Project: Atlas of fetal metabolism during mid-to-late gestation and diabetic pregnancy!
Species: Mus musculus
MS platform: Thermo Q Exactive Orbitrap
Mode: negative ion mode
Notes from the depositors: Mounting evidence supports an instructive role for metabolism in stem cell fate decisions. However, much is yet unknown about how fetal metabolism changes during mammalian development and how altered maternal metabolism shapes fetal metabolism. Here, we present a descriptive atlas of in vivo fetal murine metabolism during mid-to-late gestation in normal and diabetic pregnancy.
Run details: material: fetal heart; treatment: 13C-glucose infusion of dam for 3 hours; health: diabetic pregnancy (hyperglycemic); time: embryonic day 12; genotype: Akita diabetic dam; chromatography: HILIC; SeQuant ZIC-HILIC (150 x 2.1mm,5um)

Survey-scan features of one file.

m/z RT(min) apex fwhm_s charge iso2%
182.897 0.38 6.9e4 24 - -
185.027 0.66 2.6e4 48 - -
182.998 0.72 2.8e4 31 - -
182.990 0.78 9.8e4 57 - -
182.931 0.78 5.0e4 48 - -
166.076 0.78 4.1e4 34 - -
182.982 0.95 1.8e4 24 - -
166.046 1.00 3.2e4 55 - -
184.953 1.00 2.4e4 27 - -
182.957 1.05 8.2e4 20 - -
183.030 1.12 4.6e4 27 - -
167.053 1.12 2.4e4 48 - -
343.063 1.12 2.1e4 68 - -
166.111 1.12 1.4e4 14 - -
182.997 1.17 3.1e4 48 - -
174.954 1.17 1.1e4 65 - -
166.077 1.29 3.6e4 40 - -
182.946 1.29 2.7e4 30 - -
746.512 1.43 3.5e5 33 - -
766.537 1.43 3.3e5 28 - -
485.360 1.43 3.0e5 14 - -
764.522 1.43 2.5e5 14 - -
564.344 1.48 3.4e5 11 - -
375.312 1.48 3.3e5 30 - -
738.507 1.48 3.3e5 11 - -
325.312 1.48 3.3e5 24 - -
121.572 1.48 3.1e5 22 - -
311.142 1.48 2.6e5 14 - -
547.427 1.52 3.4e5 24 - -
79.955 1.52 3.0e5 16 - -
565.348 1.52 2.8e5 19 - -
277.144 1.52 2.7e5 16 - -
418.317 1.57 3.5e5 27 - -
240.059 1.57 3.0e5 19 - -
892.569 1.57 2.9e5 24 - -
267.196 1.57 2.8e5 16 - -
249.149 1.57 2.5e5 28 - -
528.272 1.61 3.5e5 22 - -
85.028 1.61 3.1e5 27 - -
297.207 1.61 3.0e5 22 - -
210.149 1.66 3.0e5 19 - -
115.039 1.66 2.5e5 36 - -
327.218 1.70 2.7e5 11 - -
327.254 1.70 2.1e5 14 - -
846.584 1.75 3.3e5 19 - -
306.207 1.75 2.9e5 11 - -
167.037 1.75 2.8e5 14 - -
169.086 1.75 2.7e5 25 - -
330.265 1.75 2.3e5 11 - -
133.051 1.75 2.1e5 149 - -
221.094 1.75 1.6e5 14 - -
226.181 1.80 3.2e5 19 - -
184.133 1.80 3.2e5 14 - -
149.023 1.80 3.1e5 22 - -
793.542 1.80 3.1e5 11 - -
794.553 1.80 2.8e5 17 - -
225.149 1.80 2.3e5 14 - -
358.187 1.84 3.0e5 11 - -
198.149 1.84 2.8e5 14 - -
150.947 1.84 2.7e5 17 - -
182.009 1.84 2.5e5 17 - -
162.019 1.84 2.4e5 17 - -
871.587 1.84 1.7e5 19 - -
267.153 1.89 2.1e5 11 - -
136.039 1.89 2.1e5 11 - -
245.139 1.89 1.6e5 17 - -
213.022 1.89 1.5e5 14 - -
201.113 1.93 2.9e5 14 - -
183.102 1.93 2.4e5 14 - -
211.097 1.93 2.0e5 20 - -
194.988 1.93 2.0e5 11 - -
239.092 1.93 1.9e5 20 - -
255.258 1.93 1.8e5 20 - -
267.087 1.98 3.5e5 9 - -
173.081 1.98 3.1e5 9 - -
140.070 1.98 3.1e5 17 - -
189.112 1.98 2.8e5 11 - -
465.300 1.98 2.7e5 9 - -
217.107 1.98 2.3e5 17 - -
261.134 1.98 2.1e5 11 - -
213.077 1.98 1.4e5 11 - -
213.963 2.08 1.5e5 15 - -
188.092 2.08 1.5e5 58 - -
165.055 2.08 1.1e5 21 - -
164.034 2.08 8.5e4 12 - -
184.061 2.08 7.4e4 18 - -
137.023 2.13 3.0e5 21 - -
171.011 2.13 2.7e5 18 - -
113.023 2.13 1.2e5 52 - -
180.033 2.13 1.1e5 18 - -
156.066 2.13 5.2e4 21 - -
206.022 2.18 2.0e5 18 - -
138.018 2.18 1.4e5 46 - -
214.987 2.18 1.1e5 21 - -
242.007 2.18 1.0e5 24 - -
182.972 2.18 8.6e4 12 - -
135.944 2.18 6.5e4 18 - -
209.045 2.18 6.0e4 43 - -
74.989 2.18 5.3e4 15 - -
887.556 2.18 4.8e4 15 - -
190.053 2.22 2.7e5 52 - -
193.017 2.22 1.3e5 18 - -
445.166 2.22 9.8e4 18 - -
171.113 2.22 9.0e4 27 - -
161.081 2.22 6.2e4 12 - -
204.033 2.22 5.9e4 12 - -
220.064 2.22 5.8e4 18 - -
189.076 2.22 4.5e4 12 - -
115.039 2.27 2.5e5 37 - -
255.124 2.27 6.7e4 18 - -
569.264 2.27 5.7e4 15 - -
253.086 2.27 4.9e4 12 - -
128.034 2.27 4.6e4 15 - -
134.046 2.32 1.7e5 37 - -
102.063 2.32 1.4e5 30 - -
234.044 2.32 9.5e4 34 - -
204.123 2.32 7.8e4 31 - -
454.317 2.32 7.6e4 43 - -
118.040 2.38 1.6e5 16 - -
126.055 2.38 1.1e5 22 - -
479.337 2.38 8.7e4 35 - -
255.274 2.38 8.1e4 22 - -
238.108 2.38 7.6e4 169 - -
80.964 2.38 6.4e4 21 - -
89.041 2.38 4.3e4 140 - -
93.033 2.43 2.5e5 41 - -
206.139 2.43 1.2e5 43 - -
237.091 2.43 1.1e5 90 - -
158.081 2.43 8.0e4 52 - -
76.030 2.43 5.7e4 35 - -
99.044 2.48 3.1e5 44 - -
125.034 2.48 2.9e5 38 - -
173.035 2.48 2.3e5 47 - -
108.020 2.48 1.4e5 35 - -
115.002 2.48 1.4e5 80 - -
116.958 2.48 8.6e4 140 - -
116.927 2.48 7.4e4 33 - -
176.045 2.48 6.3e4 31 - -
110.023 2.48 5.9e4 41 - -
221.081 2.48 5.4e4 28 - -
184.988 2.48 4.5e4 34 - -
361.046 2.53 1.4e5 56 - -
120.020 2.53 1.2e5 35 - -
188.986 2.53 1.1e5 13 - -
99.007 2.53 1.0e5 44 - -
221.103 2.53 6.6e4 46 - -
381.203 2.53 6.6e4 43 - -
156.995 2.58 9.5e4 16 - -
241.082 2.58 8.4e4 35 - -
96.008 2.64 9.0e4 34 - -
377.142 2.64 7.9e4 129 - -
242.982 2.69 2.0e5 44 - -
189.030 2.69 1.3e5 40 - -
182.991 2.69 1.1e5 143 - -
358.065 2.69 5.7e4 34 - -
244.155 2.69 5.2e4 16 - -
285.134 2.69 4.6e4 25 - -
122.027 2.74 2.2e5 25 - -
208.064 2.74 2.0e5 40 - -
122.966 2.74 7.7e4 119 - -
173.044 2.74 6.2e4 107 - -
189.076 2.74 4.6e4 63 - -
233.103 2.74 3.7e4 37 - -
130.930 2.79 3.5e5 85 - -
176.038 2.79 1.8e5 31 - -
206.046 2.79 1.4e5 141 - -
192.033 2.79 9.1e4 37 - -
290.029 2.79 4.4e4 85 - -
217.071 2.79 4.0e4 31 - -
297.097 2.79 2.9e4 28 - -
194.012 2.84 2.8e5 37 - -
138.055 2.84 2.1e5 44 - -
167.047 2.84 9.3e4 31 - -
166.013 2.84 7.3e4 22 - -
119.024 2.84 7.0e4 19 - -
196.866 2.84 5.5e4 19 - -
386.182 2.84 4.5e4 34 - -
171.065 2.90 1.8e5 25 - -
154.062 2.90 1.7e5 16 - -
123.901 2.90 1.3e5 129 - -
137.034 2.90 1.3e5 50 - -
127.039 2.90 7.6e4 31 - -
127.075 2.90 6.0e4 13 - -
868.567 2.90 4.2e4 25 - -
199.060 2.95 2.4e5 19 - -
155.070 2.95 2.3e5 16 - -
114.935 2.95 1.9e5 85 - -
136.014 2.95 1.6e5 28 - -
105.935 2.95 1.4e5 122 - -
250.036 2.95 1.3e5 153 - -
147.065 2.95 9.1e4 37 - -
177.022 2.95 6.2e4 31 - -
844.569 2.95 5.5e4 28 - -
819.557 2.95 5.0e4 28 - -
356.280 2.95 4.3e4 25 - -
182.980 2.95 3.1e4 94 - -
269.139 2.95 2.4e4 37 - -
119.070 3.00 2.2e5 31 - -
132.928 3.00 1.5e5 82 - -
227.067 3.00 8.4e4 35 - -
182.954 3.00 8.3e4 31 - -
162.030 3.00 5.5e4 34 - -
194.868 3.00 5.2e4 22 - -
255.219 3.00 4.8e4 25 - -
188.939 3.00 4.3e4 132 - -
137.939 3.00 4.1e4 94 - -
184.988 3.00 3.9e4 88 - -
883.532 3.00 3.7e4 15 - -
220.146 3.00 3.6e4 19 - -
355.097 3.00 3.4e4 107 - -
713.356 3.00 2.9e4 12 - -
280.316 3.00 2.8e4 22 - -
206.020 3.00 2.5e4 72 - -
153.980 3.05 9.1e4 38 - -
211.037 3.05 8.8e4 37 - -
114.067 3.05 7.6e4 56 - -
107.933 3.05 5.9e4 66 - -
420.126 3.05 3.8e4 60 - -
870.584 3.05 3.8e4 22 - -
340.203 3.05 3.6e4 22 - -
185.154 3.05 3.5e4 31 - -
210.043 3.05 3.4e4 22 - -
299.259 3.05 3.2e4 25 - -
355.167 3.05 3.1e4 22 - -
229.208 3.05 2.1e4 13 - -
213.011 3.10 1.1e5 57 2 -
116.933 3.10 9.0e4 88 - -
445.078 3.10 5.5e4 25 - -
315.135 3.10 5.3e4 60 - -
162.076 3.10 5.0e4 28 - -
168.065 3.10 4.1e4 50 - -
846.584 3.10 3.5e4 18 - -
269.079 3.10 3.1e4 57 - -
229.144 3.16 1.8e5 110 - -
151.015 3.16 8.7e4 41 - -
220.028 3.16 4.5e4 31 - -
158.126 3.16 4.2e4 38 - -
219.087 3.16 3.6e4 79 - -
238.985 3.16 3.5e4 34 - -
201.087 3.16 2.8e4 41 - -
253.144 3.16 2.4e4 31 - -
249.149 3.16 2.3e4 228 - -
253.072 3.16 2.3e4 16 - -
261.055 3.16 2.3e4 19 - -
138.018 3.21 2.2e5 38 - -
704.392 3.21 6.6e4 34 1 -
428.091 3.21 3.4e4 38 - -
328.249 3.21 3.1e4 25 - -
185.045 3.21 3.1e4 97 - -
204.066 3.26 1.6e5 38 - -
207.065 3.26 9.0e4 28 - -
116.927 3.26 3.8e4 110 - -
136.039 3.26 3.6e4 38 - -
185.027 3.26 3.0e4 50 - -
208.974 3.26 2.6e4 34 - -
353.102 3.26 2.1e4 31 - -
166.110 3.26 2.0e4 35 - -
85.003 3.26 1.9e4 50 - -
203.056 3.26 1.8e4 44 - -
438.111 3.31 6.2e4 38 - -
136.990 3.31 5.8e4 35 - -
186.040 3.31 4.2e4 44 - -
437.117 3.31 3.3e4 32 - -
180.029 3.31 3.3e4 44 - -
446.177 3.31 3.0e4 19 - -
467.160 3.31 2.7e4 25 - -
223.075 3.31 2.2e4 28 - -
154.013 3.37 1.4e5 32 - -
142.997 3.37 1.4e5 16 - -
182.936 3.37 1.1e5 16 - -
184.967 3.37 7.2e4 22 - -
298.913 3.37 3.7e4 66 - -
184.933 3.37 3.5e4 139 - -
252.087 3.37 2.5e4 47 - -
254.080 3.37 2.3e4 50 - -
162.067 3.37 2.3e4 44 - -
243.135 3.37 2.3e4 60 - -
216.123 3.37 2.1e4 22 - -
312.011 3.37 1.8e4 38 - -
224.092 3.37 1.6e4 44 - -
179.034 3.37 1.5e4 22 - -
121.025 3.42 2.6e5 22 - -
139.014 3.42 1.1e5 41 - -
198.953 3.42 8.3e4 94 - -
266.089 3.42 7.7e4 41 - -
390.969 3.42 7.0e4 44 - -
166.956 3.42 2.8e4 82 - -
205.070 3.42 2.0e4 22 - -
250.144 3.42 1.7e4 60 - -
197.045 3.42 1.7e4 13 - -
436.114 3.47 2.0e5 38 - -
259.014 3.47 9.7e4 53 - -
198.004 3.47 9.1e4 13 - -
163.070 3.47 8.4e4 47 - -
128.009 3.47 4.2e4 19 - -
212.001 3.47 3.9e4 22 - -
325.107 3.47 3.6e4 47 - -
188.034 3.47 2.7e4 41 - -
215.067 3.47 2.4e4 47 - -
257.924 3.47 1.9e4 32 - -
138.940 3.47 1.8e4 47 - -
120.994 3.52 1.4e5 41 - -
114.055 3.52 6.6e4 60 - -
218.139 3.52 5.5e4 50 - -
200.002 3.52 4.8e4 35 - -
182.899 3.52 4.8e4 50 - -
163.017 3.52 4.7e4 38 - -
218.094 3.52 4.6e4 41 - -
182.045 3.52 4.2e4 35 - -
392.966 3.52 3.2e4 38 - -
184.953 3.52 2.6e4 41 - -
321.080 3.52 2.5e4 35 - -
166.065 3.52 2.3e4 60 - -
219.100 3.52 2.0e4 35 - -
260.129 3.52 1.8e4 22 - -
171.077 3.52 1.3e4 25 - -
240.085 3.58 2.1e5 50 1 -
281.099 3.58 1.3e5 57 - -
90.018 3.58 1.2e5 32 - -
462.191 3.58 1.0e5 82 1 -
132.011 3.58 6.2e4 41 - -
258.921 3.58 5.8e4 69 - -
451.173 3.58 3.9e4 50 - -
239.016 3.58 3.7e4 35 - -
248.113 3.58 2.5e4 60 - -
327.062 3.58 2.3e4 41 - -
456.235 3.58 2.2e4 44 - -
518.217 3.58 2.1e4 47 - -
399.057 3.58 2.1e4 35 - -
204.913 3.58 1.8e4 38 - -
156.942 3.58 1.7e4 60 - -
437.213 3.63 3.0e5 41 1 -
429.190 3.63 9.9e4 54 1 -
187.097 3.63 8.2e4 25 - -
184.967 3.63 6.1e4 13 - -
218.069 3.63 5.8e4 38 - -
165.029 3.63 5.6e4 44 - -
177.076 3.63 5.3e4 100 - -
218.114 3.63 5.1e4 44 - -
218.112 3.63 4.7e4 44 - -
198.076 3.63 4.7e4 63 - -
440.140 3.63 4.3e4 22 - -
220.935 3.63 3.3e4 63 - -
165.055 3.63 2.9e4 38 - -
256.093 3.63 2.6e4 29 - -
114.019 3.63 2.6e4 57 - -
138.986 3.63 2.0e4 54 - -
392.031 3.63 1.5e4 22 - -
392.068 3.68 1.2e5 41 - -
125.000 3.68 8.8e4 38 - -
322.077 3.68 8.7e4 47 - -
194.049 3.68 8.5e4 38 - -
400.054 3.68 8.1e4 44 - -
262.067 3.68 4.7e4 50 - -
146.081 3.68 4.3e4 44 - -
180.041 3.68 3.8e4 60 - -
336.898 3.68 3.1e4 57 - -
459.195 3.68 2.4e4 22 - -
188.056 3.68 2.2e4 66 - -
344.111 3.68 1.8e4 19 - -
470.008 3.68 1.8e4 47 - -
218.117 3.68 1.4e4 16 - -
121.015 3.73 1.9e5 35 - -
117.018 3.73 1.3e5 60 - -
157.049 3.73 8.9e4 76 - -
164.001 3.73 8.1e4 35 - -
221.030 3.73 8.0e4 44 - -
182.897 3.73 6.9e4 72 - -
88.039 3.73 6.5e4 54 - -
218.018 3.73 3.2e4 28 - -
109.039 3.73 3.0e4 54 - -
163.026 3.73 2.8e4 35 - -
214.987 3.73 2.6e4 28 - -
330.086 3.73 2.6e4 13 - -
256.059 3.73 2.1e4 38 - -
133.060 3.73 2.0e4 28 - -
410.042 3.73 1.7e4 35 - -
432.117 3.73 1.5e4 22 - -
208.118 3.79 1.9e5 38 1 -
110.974 3.79 1.3e5 25 - -
144.029 3.79 4.8e4 57 - -
256.155 3.79 4.1e4 19 - -
145.060 3.79 2.2e4 35 - -
184.894 3.79 2.1e4 38 - -
170.020 3.79 2.1e4 19 - -
266.010 3.79 1.7e4 38 - -
409.182 3.79 1.4e4 19 - -
216.087 3.84 8.5e4 50 - -
153.029 3.84 7.7e4 41 - -
112.050 3.84 7.4e4 41 - -
193.081 3.84 6.6e4 41 - -
276.931 3.84 5.6e4 60 - -
400.137 3.84 3.8e4 31 - -
182.996 3.84 3.3e4 85 - -
187.999 3.84 2.5e4 22 - -
230.101 3.84 2.4e4 25 - -
140.977 3.84 2.3e4 76 - -
251.078 3.84 2.2e4 25 - -
197.957 3.84 2.1e4 53 - -
301.119 3.84 1.9e4 41 - -
